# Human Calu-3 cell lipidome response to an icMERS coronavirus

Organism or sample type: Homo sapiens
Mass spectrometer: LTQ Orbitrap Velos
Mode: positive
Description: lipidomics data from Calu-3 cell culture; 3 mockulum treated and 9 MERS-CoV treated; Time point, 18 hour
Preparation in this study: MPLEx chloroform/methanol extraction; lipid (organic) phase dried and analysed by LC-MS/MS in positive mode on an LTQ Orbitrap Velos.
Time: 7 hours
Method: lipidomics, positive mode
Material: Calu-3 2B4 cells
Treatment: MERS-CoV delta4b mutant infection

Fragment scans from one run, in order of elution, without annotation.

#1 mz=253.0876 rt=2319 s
M/Z, intensity
95.0712, 0.03
113.0983, 0.05
123.0609, 0.05
127.0166, 0.04
137.1761, 0.04
138.1557, 0.11
139.1132, 0.03
141.0321, 0.04
141.9447, 0.04
151.0063, 0.04
153.0822, 0.03
161.1703, 0.03
169.0414, 0.11
175.1577, 0.08
177.0118, 0.06
178.1767, 0.04
179.1670, 0.10
181.0292, 0.04
192.9993, 0.74
195.0546, 0.69
196.1031, 0.23
207.1808, 0.15
209.1933, 0.04
210.9760, 0.87
217.1245, 0.25
225.2105, 0.09
235.1844, 1.00
236.2155, 0.20

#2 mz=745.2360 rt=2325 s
M/Z, intensity
183.9687, 1.00
253.1208, 0.07
461.1926, 0.09
462.1114, 0.06
463.0661, 0.08
559.5090, 0.15
604.6418, 0.36
615.3813, 0.08
617.5477, 0.09
627.7943, 0.07
644.6202, 0.07
646.4589, 0.06
647.5939, 0.25
653.1080, 0.09
657.3227, 0.14
660.6997, 0.07
668.0807, 0.08
682.9586, 0.09
685.1395, 0.06
687.1323, 0.15
701.4582, 0.11
709.4752, 0.19
710.3492, 0.09
716.4442, 0.06
723.0721, 0.06
726.9149, 0.31
727.5522, 0.45
728.6324, 0.13

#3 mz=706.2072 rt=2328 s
M/Z, intensity
184.0122, 1.00
185.0632, 0.05
199.0881, 0.03
267.1043, 0.03
358.1633, 0.03
431.2050, 0.04
447.2180, 0.05
448.2225, 0.04
449.1673, 0.06
463.3631, 0.04
485.1897, 0.06
505.5995, 0.03
521.0075, 0.03
550.8354, 0.04
591.5119, 0.03
607.5837, 0.04
620.9081, 0.13
621.8984, 0.05
645.5751, 0.04
646.7581, 0.04
647.7227, 0.09
648.8497, 0.04
649.5045, 0.04
671.0111, 0.26
674.4225, 0.07
687.6118, 0.11
688.7877, 0.22
689.6440, 0.04

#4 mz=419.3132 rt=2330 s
M/Z, intensity
71.0388, 0.10
85.0255, 0.27
99.0636, 0.02
113.0318, 0.08
127.0164, 0.78
141.0207, 0.11
148.9496, 0.12
167.0522, 0.02
261.0876, 0.11
273.7661, 0.02
275.0503, 1.00
279.2278, 0.03
289.0140, 0.14
293.1298, 0.38
307.1282, 0.04
375.2776, 0.01
401.4366, 0.05

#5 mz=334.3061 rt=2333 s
M/Z, intensity
93.0353, 0.06
98.9053, 0.03
100.9972, 0.13
124.0892, 0.04
138.1710, 0.06
151.1601, 0.03
154.0999, 0.05
165.1695, 0.10
177.0470, 0.06
179.0970, 0.03
181.2032, 0.05
186.8577, 0.06
191.1836, 0.09
193.2013, 0.10
216.8259, 0.06
218.0139, 0.05
219.0838, 0.10
222.9336, 0.08
237.1721, 0.07
260.2492, 0.12
273.2233, 0.04
289.9701, 0.16
291.1120, 0.13
292.0891, 0.04
299.2044, 0.06
310.1366, 0.03
316.2684, 1.00
317.3029, 0.04

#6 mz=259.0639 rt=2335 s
M/Z, intensity
117.9709, 0.09
125.0200, 0.06
129.0177, 0.05
135.0983, 0.14
145.0242, 0.13
149.1116, 0.12
151.0563, 0.17
156.8904, 0.09
163.1326, 0.17
171.1822, 0.10
173.1829, 0.23
175.1620, 0.10
178.8839, 0.07
184.9696, 0.08
189.1204, 0.08
199.0876, 0.72
201.0802, 0.18
203.1738, 0.06
212.2083, 0.13
213.2697, 0.11
215.2182, 0.12
216.0991, 0.15
217.0334, 0.35
217.9731, 0.08
231.1656, 0.45
241.2107, 1.00
242.1952, 0.55
243.1169, 0.17

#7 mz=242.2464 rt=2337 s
M/Z, intensity
58.0278, 0.05
71.9712, 0.04
102.1113, 0.14
113.9332, 0.05
130.9988, 0.09
137.9861, 0.05
147.0935, 0.09
156.1465, 0.06
161.0432, 0.13
166.1365, 0.05
170.0899, 0.06
173.1558, 0.06
173.8629, 0.16
181.0521, 0.11
182.1237, 0.40
183.1344, 0.13
184.0032, 0.17
185.1025, 0.18
190.0511, 0.06
195.9964, 0.29
197.0848, 0.10
199.9850, 0.09
201.0665, 0.12
202.1215, 0.04
214.1488, 0.12
215.0992, 0.09
224.1862, 1.00
225.1203, 0.99

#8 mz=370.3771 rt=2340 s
M/Z, intensity
104.9924, 0.02
106.0860, 0.02
116.9676, 0.13
128.9532, 0.04
159.0146, 0.02
164.9219, 0.01
192.8969, 0.03
195.0356, 1.00
211.9334, 0.01
244.9572, 0.01
252.9540, 0.01
268.9486, 0.07
310.9950, 0.07
328.0742, 0.01
329.0065, 0.10
352.3567, 0.14
353.0424, 0.05

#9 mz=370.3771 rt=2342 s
M/Z, intensity
106.0003, 0.02
130.9018, 0.02
136.0516, 0.02
146.9772, 0.02
186.9172, 0.03
189.1017, 0.02
195.0620, 0.14
203.1567, 0.02
237.0891, 0.04
265.1228, 0.03
268.9448, 0.03
284.8246, 0.05
287.0625, 0.02
289.0115, 0.10
295.0318, 0.08
296.2932, 0.03
300.3685, 0.10
310.1815, 0.03
311.1707, 0.10
312.0456, 0.09
313.1426, 0.07
328.1382, 0.05
329.0250, 0.58
334.3898, 0.04
342.4127, 0.02
352.3605, 1.00
353.2972, 0.34
355.1408, 0.25

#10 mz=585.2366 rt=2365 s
M/Z, intensity
211.0875, 0.27
339.9560, 0.17
500.1539, 0.02
511.3908, 0.01
527.2921, 0.01
540.7737, 0.01
542.0440, 0.02
566.6501, 0.07
568.0462, 1.00
568.6627, 0.04

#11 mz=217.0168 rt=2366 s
M/Z, intensity
62.9655, 0.01
101.0956, 0.02
115.0872, 0.06
119.0083, 0.02
128.9194, 0.11
133.1110, 0.04
147.1775, 0.02
149.0191, 0.03
155.0114, 0.62
157.0103, 1.00
158.0549, 0.06
159.1498, 0.03
159.9930, 0.01
171.1755, 0.03
173.0639, 0.54
175.0725, 0.03
176.0572, 0.12
181.0355, 0.02
189.1156, 0.08
199.0967, 0.39
200.0521, 0.08

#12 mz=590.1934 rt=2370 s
M/Z, intensity
291.2319, 0.06
307.2989, 0.05
391.4064, 0.04
404.3719, 0.04
427.4792, 0.05
428.3364, 0.04
430.2943, 0.05
449.1768, 0.09
450.0241, 0.04
475.4419, 0.08
494.4920, 0.05
504.7046, 0.15
505.3410, 0.13
511.3353, 0.05
529.8632, 0.12
530.4888, 0.11
531.6129, 0.19
532.4561, 0.10
545.8610, 0.07
546.7175, 0.05
547.9576, 0.10
555.4168, 0.14
557.4254, 0.05
558.4666, 0.06
561.4730, 0.06
571.5297, 0.25
572.6430, 0.62
573.6055, 1.00

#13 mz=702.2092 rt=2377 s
M/Z, intensity
183.9666, 0.10
223.0773, 0.14
281.0385, 0.11
297.0358, 0.11
339.3087, 0.13
355.0765, 0.39
364.2508, 0.35
371.1691, 0.48
429.1302, 0.58
445.0741, 1.00
446.2058, 0.07
484.3574, 0.09
501.4410, 0.08
503.3659, 0.13
519.3259, 0.08
617.1740, 0.16
641.7266, 0.06
642.4659, 0.11
643.8943, 0.12
644.8190, 0.07
650.8972, 0.06
657.8523, 0.06
666.6685, 0.17
667.3958, 0.49
683.6218, 0.20
684.7280, 0.21
685.4918, 0.19
694.0565, 0.12

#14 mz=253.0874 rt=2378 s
M/Z, intensity
59.0325, 0.25
83.0200, 0.02
111.1042, 0.02
113.0734, 0.02
122.9864, 0.04
131.0503, 0.03
137.1558, 0.06
138.1544, 0.03
141.1090, 0.04
151.1211, 0.05
165.2075, 0.03
169.0343, 0.10
175.1208, 0.08
177.0234, 0.05
179.1536, 0.03
180.2004, 0.03
191.1591, 0.03
192.1505, 0.03
193.0716, 0.41
195.0495, 0.60
196.1515, 0.18
197.2226, 0.04
207.2048, 0.15
211.0108, 0.77
212.0419, 0.05
217.2004, 0.18
225.2224, 0.07
235.1811, 1.00

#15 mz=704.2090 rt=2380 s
M/Z, intensity
183.9519, 1.00
184.9544, 0.12
355.0652, 0.08
371.0253, 0.09
373.0501, 0.14
429.1490, 0.13
430.1966, 0.20
431.1896, 0.10
445.1954, 0.31
447.1341, 0.47
488.4521, 0.11
518.6324, 0.09
521.2678, 0.08
559.6971, 0.10
615.5553, 0.11
619.1286, 0.15
643.7143, 0.10
644.5844, 0.27
645.7223, 0.15
646.5807, 0.13
659.8928, 0.13
661.0107, 0.13
667.9288, 0.24
669.1357, 0.57
674.0267, 0.10
685.6350, 0.26
686.5981, 0.57
687.4824, 0.27

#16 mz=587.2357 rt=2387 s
M/Z, intensity
195.2055, 0.02
211.1900, 0.15
212.2526, 0.02
213.2704, 0.05
340.0702, 0.05
341.0864, 0.04
342.1308, 0.10
378.0303, 0.02
441.5404, 0.02
447.4904, 0.02
467.5203, 0.02
473.8137, 0.03
485.5476, 0.02
502.0713, 0.05
502.8938, 0.03
505.3099, 0.02
511.2936, 0.02
527.5228, 0.03
528.6622, 0.03
529.5759, 0.04
533.3218, 0.02
541.5872, 0.02
543.7418, 0.03
552.0671, 0.03
552.7071, 0.02
559.4698, 0.02
568.7648, 0.09
570.0698, 1.00

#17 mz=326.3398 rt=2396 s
M/Z, intensity
95.0357, 0.04
98.9759, 0.05
132.0435, 0.04
153.1493, 0.03
164.9355, 0.06
174.9696, 0.07
183.1887, 0.06
200.1563, 0.03
239.2527, 0.03
244.8763, 0.04
248.0209, 0.05
249.2454, 0.05
250.9699, 0.62
266.0712, 0.46
267.0617, 0.29
268.0867, 0.06
269.0948, 0.06
272.3340, 0.04
281.7216, 0.04
283.0032, 0.04
285.2162, 0.03
290.2854, 0.14
291.1457, 0.08
292.2898, 0.04
298.3267, 0.06
308.2414, 1.00
309.2649, 0.34
310.1908, 0.03

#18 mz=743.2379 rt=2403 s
M/Z, intensity
184.1279, 0.16
285.1746, 0.09
311.3646, 0.12
339.3120, 0.09
372.2970, 0.06
399.2507, 0.07
405.2623, 0.83
430.2300, 0.14
431.2999, 0.70
433.3544, 0.78
459.3051, 1.00
587.4857, 0.08
602.5783, 0.18
606.4681, 0.06
645.5147, 0.07
658.3772, 0.13
659.1506, 0.09
661.5772, 0.16
679.6282, 0.09
683.5515, 0.49
684.4732, 0.24
685.6994, 0.15
699.9891, 0.07
707.2427, 0.10
713.2534, 0.06
724.8997, 0.16
725.5497, 0.45
726.7410, 0.11

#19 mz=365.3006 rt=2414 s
M/Z, intensity
95.0715, 0.04
100.1083, 0.06
123.1150, 0.04
137.0726, 0.04
151.1195, 0.10
153.1499, 0.04
161.0638, 0.04
165.1585, 0.04
193.1311, 0.08
205.2473, 0.06
207.0448, 0.10
239.2740, 0.07
240.2726, 0.04
241.1984, 0.04
278.1852, 0.04
279.9998, 0.04
280.9374, 0.03
291.3456, 0.04
295.3347, 0.03
305.2860, 0.19
306.2864, 0.03
307.2620, 0.20
309.3247, 0.07
321.1218, 0.04
323.3244, 0.04
330.3325, 0.15
347.3615, 1.00
348.3560, 0.40

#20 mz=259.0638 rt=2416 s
M/Z, intensity
88.0839, 0.06
97.0368, 0.08
111.0502, 0.05
120.9137, 0.05
128.9658, 0.06
133.1615, 0.06
142.9533, 0.05
145.0426, 0.05
149.0864, 0.09
156.9995, 0.13
174.0445, 0.05
175.8793, 0.05
179.2071, 0.06
185.0987, 0.06
187.1495, 0.15
198.9395, 0.42
200.0977, 0.14
201.1351, 0.12
203.1320, 0.09
212.1720, 0.07
213.2034, 0.11
215.1326, 0.08
216.1448, 0.16
217.1620, 0.77
217.9561, 0.06
240.2280, 0.18
241.1938, 1.00
242.2108, 0.15

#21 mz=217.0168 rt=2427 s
M/Z, intensity
72.0379, 0.02
82.9549, 0.01
85.0819, 0.02
111.0826, 0.07
114.0058, 0.02
115.0918, 0.06
119.0921, 0.01
121.1087, 0.01
125.0978, 0.01
129.0835, 0.02
145.0291, 0.01
155.1393, 0.49
157.0819, 1.00
158.0269, 0.08
159.0721, 0.04
160.9162, 0.06
173.1063, 0.47
174.0963, 0.04
175.9438, 0.14
181.0996, 0.02
182.1096, 0.02
189.1692, 0.03
192.8449, 0.03
198.9666, 0.63
200.2065, 0.04

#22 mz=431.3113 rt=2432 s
M/Z, intensity
98.9837, 0.41
111.0502, 0.02
125.1319, 0.09
128.9532, 0.07
133.1531, 0.02
149.0228, 0.23
164.9196, 0.03
206.9762, 0.04
208.9526, 0.21
210.9498, 0.08
223.0395, 0.02
236.0427, 0.02
246.1247, 0.03
263.8241, 0.02
270.8831, 0.02
311.2947, 0.08
319.1447, 0.11
328.7241, 0.02
328.7443, 0.02
343.0149, 0.13
361.0239, 0.06
372.9576, 0.05
373.9546, 0.03
375.2070, 1.00

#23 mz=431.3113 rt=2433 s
M/Z, intensity
125.0286, 0.30
139.1849, 0.03
141.0891, 0.11
149.0307, 0.02
211.0204, 0.02
237.1638, 0.03
273.0846, 0.13
289.2395, 0.17
291.2191, 0.03
293.3152, 0.03
307.2149, 0.19
311.3295, 0.07
312.3404, 0.04
319.0299, 0.11
320.9863, 0.21
322.0847, 0.03
342.0843, 0.02
343.0929, 0.17
345.9526, 0.04
347.0463, 0.03
371.2390, 0.02
373.1527, 0.05
375.2217, 1.00
387.7466, 0.02
395.3312, 0.04
413.3734, 0.15
414.3080, 0.10
422.6966, 0.03

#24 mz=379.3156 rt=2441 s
M/Z, intensity
111.1459, 0.03
123.0996, 0.09
179.1411, 0.03
197.0643, 0.03
205.0394, 0.03
207.1662, 0.05
211.1666, 0.03
217.1492, 0.03
225.1486, 0.03
239.2062, 0.03
253.2999, 0.03
267.2934, 0.03
271.2413, 0.03
287.1814, 0.04
291.1771, 0.11
293.8897, 0.03
295.1310, 0.06
301.3361, 0.05
307.2153, 0.03
317.1157, 0.04
319.1598, 0.17
321.2280, 0.04
333.2908, 0.08
338.2770, 0.08
343.3436, 0.09
361.3015, 1.00
362.1619, 0.07
370.6729, 0.14

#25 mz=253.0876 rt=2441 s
M/Z, intensity
108.9260, 0.31
116.9672, 0.30
130.9766, 0.07
133.8298, 0.07
138.1275, 0.16
139.1103, 0.14
150.9561, 0.15
158.0731, 0.07
168.9834, 1.00
174.9889, 0.05
174.9973, 0.06
178.1579, 0.18
193.0025, 0.23
195.0352, 0.25
196.1689, 0.81
211.0306, 0.18
211.9099, 0.08
229.9221, 0.19
235.1681, 0.13
235.2179, 0.18
236.1988, 0.19
239.9176, 0.15

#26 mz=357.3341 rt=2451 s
M/Z, intensity
112.9949, 0.05
148.8178, 0.06
156.8589, 0.06
209.0304, 0.11
225.1935, 0.08
239.0003, 0.06
246.1653, 0.10
254.1452, 0.05
265.2174, 0.07
267.2700, 0.07
268.9741, 0.30
271.9422, 0.06
274.9838, 0.05
283.2267, 0.19
285.2579, 0.09
286.0138, 0.06
297.3137, 0.13
299.3579, 0.12
313.1221, 0.13
314.3581, 0.11
315.2391, 0.16
316.1504, 0.10
321.0185, 0.10
321.9985, 0.10
325.1953, 0.05
327.2805, 0.07
339.2576, 1.00
340.3248, 0.09

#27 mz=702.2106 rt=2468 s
M/Z, intensity
184.0478, 0.83
281.0320, 0.20
309.2733, 0.16
339.3243, 0.23
355.0875, 0.35
364.3893, 0.78
371.0461, 0.54
429.1106, 0.77
445.1900, 0.66
503.4661, 0.17
596.9448, 0.18
604.2182, 0.22
617.0972, 0.63
618.0936, 0.24
641.3843, 0.14
642.4446, 0.42
643.5859, 0.42
644.4107, 0.33
658.1353, 0.23
658.9997, 0.38
665.8442, 0.15
666.6732, 0.24
667.3479, 0.59
672.1831, 0.25
683.6137, 0.78
684.7140, 1.00
685.5333, 0.78
693.2222, 0.17

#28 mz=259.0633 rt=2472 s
M/Z, intensity
85.0717, 0.09
120.8870, 0.41
126.0350, 0.18
137.1276, 0.40
146.1447, 0.05
149.0254, 0.06
157.0183, 0.39
159.0489, 0.15
165.1109, 0.21
169.1939, 0.18
172.1676, 0.30
173.0995, 0.21
176.9516, 0.52
183.2296, 0.18
185.1845, 0.72
198.1773, 0.37
199.1230, 0.60
201.1614, 0.18
203.1811, 0.34
213.1918, 0.22
215.1347, 0.36
216.2382, 0.10
217.0627, 1.00
223.2035, 0.23
224.2126, 0.06
231.2300, 0.10
241.1316, 0.94
242.2033, 0.37

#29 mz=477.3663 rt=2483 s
M/Z, intensity
251.1708, 0.03
265.0826, 0.05
295.1123, 0.03
321.2399, 0.04
337.2722, 0.03
349.3480, 0.05
361.2901, 0.03
363.4207, 0.03
365.0868, 0.04
375.0547, 0.04
377.3907, 0.07
379.2592, 0.04
381.0470, 0.04
391.9605, 0.09
392.9303, 0.15
395.1494, 0.04
403.4377, 0.04
417.3759, 0.14
418.3277, 0.05
419.3117, 0.11
420.1146, 0.04
421.2687, 0.07
431.4609, 0.06
433.3394, 0.03
435.3860, 0.04
459.3459, 1.00
460.3520, 0.46
469.5321, 0.04

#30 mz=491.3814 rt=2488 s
M/Z, intensity
173.1911, 0.04
194.9536, 0.04
221.1991, 0.04
293.0636, 0.05
306.3232, 0.04
313.3191, 0.04
333.2642, 0.04
341.1886, 0.04
371.1614, 0.05
378.3865, 0.04
403.1765, 0.16
404.2369, 0.07
406.0487, 0.10
407.2063, 0.03
417.2115, 0.09
419.3505, 0.05
426.2624, 0.04
427.4391, 0.04
431.3528, 0.17
433.3221, 0.23
434.4597, 0.04
445.8596, 0.04
447.7573, 0.09
449.2381, 0.04
455.4153, 0.15
473.4436, 1.00
474.3643, 0.28
482.6862, 0.10
